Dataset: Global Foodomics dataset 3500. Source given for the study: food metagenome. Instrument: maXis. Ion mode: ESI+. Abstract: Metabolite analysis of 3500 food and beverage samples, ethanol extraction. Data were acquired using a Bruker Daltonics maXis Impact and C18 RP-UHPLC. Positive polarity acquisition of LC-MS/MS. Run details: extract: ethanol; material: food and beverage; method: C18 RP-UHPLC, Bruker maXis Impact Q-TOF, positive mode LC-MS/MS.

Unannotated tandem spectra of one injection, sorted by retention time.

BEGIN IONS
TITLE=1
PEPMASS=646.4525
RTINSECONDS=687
186.1245 737
389.2471 689
394.2419 599
447.2917 785
621.4286 606
632.0839 551
632.4207 999
632.7590 792
END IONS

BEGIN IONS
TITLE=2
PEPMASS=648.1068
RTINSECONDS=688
380.2450 10
409.2801 10
417.2529 10
438.2898 19
475.2907 9
505.3349 16
621.4213 17
632.4247 18
648.1051 999
END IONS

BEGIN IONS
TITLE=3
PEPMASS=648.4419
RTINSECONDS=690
351.2210 9
371.2344 9
389.2583 9
447.2939 18
475.2851 15
505.3310 12
563.3847 13
632.0914 27
632.4267 14
633.0971 13
645.5000 10
648.4399 999
END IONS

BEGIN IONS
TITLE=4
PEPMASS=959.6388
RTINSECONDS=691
175.1366 14
200.1212 19
229.1427 14
475.2766 22
591.3326 14
591.3781 15
649.4167 16
707.4454 17
881.5878 17
936.6244 13
957.6535 24
959.6401 999
END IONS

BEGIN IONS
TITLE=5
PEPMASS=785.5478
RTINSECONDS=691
164.0082 92
184.0725 30
623.5036 88
645.4848 156
646.4865 61
743.4567 80
744.4655 42
783.5315 65
783.8652 89
785.5511 999
END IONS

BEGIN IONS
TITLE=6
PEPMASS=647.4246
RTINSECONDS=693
505.3364 66
591.3879 40
632.0790 48
632.4279 62
647.4224 999
END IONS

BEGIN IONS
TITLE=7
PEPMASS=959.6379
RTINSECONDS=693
87.0451 43
203.1302 24
475.2874 23
533.3307 44
591.3754 27
957.6523 24
959.6396 999
END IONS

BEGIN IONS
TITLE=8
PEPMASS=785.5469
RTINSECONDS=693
120.9662 51
164.0087 113
173.1505 44
184.0748 80
623.5113 44
624.5063 48
645.4837 276
646.4896 88
649.5174 68
743.4632 106
744.4689 71
783.5386 125
783.8704 142
785.5490 999
END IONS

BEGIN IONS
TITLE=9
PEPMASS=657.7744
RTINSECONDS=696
642.1027 39
655.4141 36
655.5293 75
657.7736 999
END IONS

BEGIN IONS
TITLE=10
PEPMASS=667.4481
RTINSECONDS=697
311.2955 48
351.2281 42
651.7679 37
652.0927 40
665.5197 33
667.4474 999
END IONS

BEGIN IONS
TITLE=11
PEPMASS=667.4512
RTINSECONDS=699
389.2585 24
651.7666 30
652.0822 25
652.4362 24
664.4988 45
667.4478 999
END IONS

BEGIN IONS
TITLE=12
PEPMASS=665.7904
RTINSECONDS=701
447.2994 308
475.2906 342
481.3065 458
533.3324 436
539.3436 293
651.4357 999
651.7712 807
652.1049 676
662.4578 338
663.4786 304
END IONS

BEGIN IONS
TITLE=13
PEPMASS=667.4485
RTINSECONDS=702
117.0875 9
283.2660 9
380.2425 11
389.2526 9
394.2376 9
409.2672 13
409.7710 12
475.2927 10
505.3240 9
651.4349 35
651.7760 31
652.1029 10
664.4796 10
665.5353 11
667.4484 999
END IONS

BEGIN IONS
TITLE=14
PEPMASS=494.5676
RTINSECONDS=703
492.5543 37
494.5660 999
END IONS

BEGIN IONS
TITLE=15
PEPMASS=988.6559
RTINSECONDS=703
497.4709 33
591.3702 33
988.6597 999
END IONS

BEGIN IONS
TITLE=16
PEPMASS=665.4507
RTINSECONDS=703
200.1181 273
351.7196 310
389.2487 326
394.2402 333
438.2854 380
467.3087 386
539.3618 360
545.3729 260
621.3943 296
651.4355 669
651.7679 999
652.1077 676
662.4548 276
663.4348 273
663.4689 276
663.5229 270
END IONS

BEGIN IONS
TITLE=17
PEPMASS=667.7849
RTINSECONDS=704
135.0011 10
351.2284 9
380.2397 9
389.2579 8
394.7412 8
409.2632 12
423.2662 9
447.2937 14
475.2900 10
481.3034 13
621.4236 11
651.4316 30
651.7639 14
652.1109 8
652.4290 11
665.4313 9
665.5518 12
667.7880 999
END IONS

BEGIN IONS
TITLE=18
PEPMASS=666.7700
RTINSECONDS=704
87.0451 21
380.2460 23
447.2994 23
467.3162 25
475.2884 20
496.3389 26
510.3236 21
563.3720 20
591.3781 21
651.4400 39
651.7797 34
652.1016 47
666.7704 999
END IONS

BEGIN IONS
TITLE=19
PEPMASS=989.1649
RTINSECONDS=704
988.6598 999
989.0449 26
989.1608 977
END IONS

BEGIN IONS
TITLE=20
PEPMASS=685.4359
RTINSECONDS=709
685.4365 999
END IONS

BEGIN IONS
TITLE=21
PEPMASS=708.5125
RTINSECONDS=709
439.2025 97
440.2142 36
495.2672 590
496.2714 224
551.3289 866
552.3350 353
553.3363 60
607.2387 29
607.3918 999
608.3942 397
609.3904 86
610.3995 33
663.4554 903
664.3571 26
664.4572 396
665.4638 71
666.4708 28
705.4652 40
705.7971 53
706.1348 27
706.4744 25
708.5148 186
END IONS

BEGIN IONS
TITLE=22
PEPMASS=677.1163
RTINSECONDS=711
439.2087 69
495.2667 145
496.2597 27
551.3291 200
607.3914 108
608.3951 40
661.7762 39
662.1184 29
662.4529 36
663.4550 94
677.1216 999
END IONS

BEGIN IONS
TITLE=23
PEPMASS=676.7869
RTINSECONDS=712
495.2688 42
551.3333 50
552.3412 56
607.3929 89
661.4630 46
661.7825 53
662.1137 39
663.4619 42
676.7839 999
END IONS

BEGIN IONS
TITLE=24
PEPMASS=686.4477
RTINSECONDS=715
87.0463 15
394.2402 13
394.7427 14
452.7887 22
533.3317 17
649.4061 18
655.4420 18
670.7804 48
671.1088 42
671.4468 33
671.7847 12
683.4340 24
683.9329 20
686.4512 999
END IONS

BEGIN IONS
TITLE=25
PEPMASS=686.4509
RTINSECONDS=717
423.2645 13
481.3109 16
496.3388 14
559.5175 20
670.7828 36
671.1156 61
671.4474 30
683.3621 14
683.4381 21
684.4306 14
684.9507 15
686.4482 999
END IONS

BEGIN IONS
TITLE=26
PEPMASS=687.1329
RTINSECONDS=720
417.2449 12
475.2892 12
559.5156 14
670.7837 35
671.1179 31
671.4417 14
671.7951 14
683.4272 15
685.4362 251
687.1341 999
END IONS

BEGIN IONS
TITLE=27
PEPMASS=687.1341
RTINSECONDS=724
467.3122 21
563.3848 10
670.7831 12
671.1196 27
671.4514 21
680.4755 11
685.4395 158
687.1364 999
END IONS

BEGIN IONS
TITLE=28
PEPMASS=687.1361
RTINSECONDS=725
467.8080 14
525.3501 14
671.1144 16
685.3642 23
685.4348 131
687.1339 999
END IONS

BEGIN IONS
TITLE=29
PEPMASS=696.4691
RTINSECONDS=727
681.1361 102
696.4645 999
END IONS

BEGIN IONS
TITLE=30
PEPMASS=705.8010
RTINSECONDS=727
686.8032 65
687.1390 139
687.4722 59
690.1320 58
690.4611 44
690.7955 42
703.4293 38
705.7978 999
END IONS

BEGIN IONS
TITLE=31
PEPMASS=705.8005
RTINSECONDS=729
533.3277 26
641.5137 23
687.1411 34
690.1315 49
690.4621 34
705.7985 999
END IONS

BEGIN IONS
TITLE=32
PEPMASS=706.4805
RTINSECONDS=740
389.2538 19
690.4515 36
706.4817 999
END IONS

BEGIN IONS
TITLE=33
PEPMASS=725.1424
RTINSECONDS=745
685.4360 138
686.4357 45
704.4723 43
706.1445 103
706.4877 78
707.4695 40
709.4698 88
710.1438 75
721.4736 65
722.5945 39
725.1465 999
END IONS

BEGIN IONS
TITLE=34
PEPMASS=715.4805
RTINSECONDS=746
712.4356 304
713.3667 54
713.4327 93
715.4855 999
END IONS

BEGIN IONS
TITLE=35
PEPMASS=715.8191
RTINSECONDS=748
700.1379 44
700.8046 59
712.4322 177
713.3516 50
713.4423 88
715.8140 999
END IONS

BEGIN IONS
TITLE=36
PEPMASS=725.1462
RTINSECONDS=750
481.3047 33
685.4337 103
706.4718 31
709.4735 64
709.8127 75
725.1475 999
END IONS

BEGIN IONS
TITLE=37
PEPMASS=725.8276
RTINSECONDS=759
685.4438 62
686.4345 54
709.8074 57
725.8271 999
END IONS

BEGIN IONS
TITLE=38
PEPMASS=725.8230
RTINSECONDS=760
685.4397 82
725.8303 999
END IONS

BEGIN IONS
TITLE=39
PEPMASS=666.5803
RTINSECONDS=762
651.7700 29
666.5797 999
END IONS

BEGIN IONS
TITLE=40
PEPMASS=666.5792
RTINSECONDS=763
666.4523 24
666.5820 999
666.7676 32
END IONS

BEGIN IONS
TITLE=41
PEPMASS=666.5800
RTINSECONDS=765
666.3900 26
666.4772 41
666.5781 999
666.7642 29
END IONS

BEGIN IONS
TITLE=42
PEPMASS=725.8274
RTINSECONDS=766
357.1660 24
409.2753 24
685.4168 35
685.4427 46
686.4454 43
705.4515 24
725.8315 999
END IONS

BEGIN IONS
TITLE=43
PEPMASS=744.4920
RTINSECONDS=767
725.4843 48
725.8380 75
726.1584 59
729.1712 51
729.4832 67
744.4956 999
END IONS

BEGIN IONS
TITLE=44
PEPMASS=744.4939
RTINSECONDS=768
481.3091 47
725.8316 82
729.1621 62
744.4927 999
END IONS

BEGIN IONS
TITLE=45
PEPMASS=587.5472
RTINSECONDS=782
135.0057 8
587.5488 999
END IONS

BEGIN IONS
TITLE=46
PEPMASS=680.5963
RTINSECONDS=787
184.0707 136
677.3597 32
677.4181 73
678.4069 73
680.5963 999
END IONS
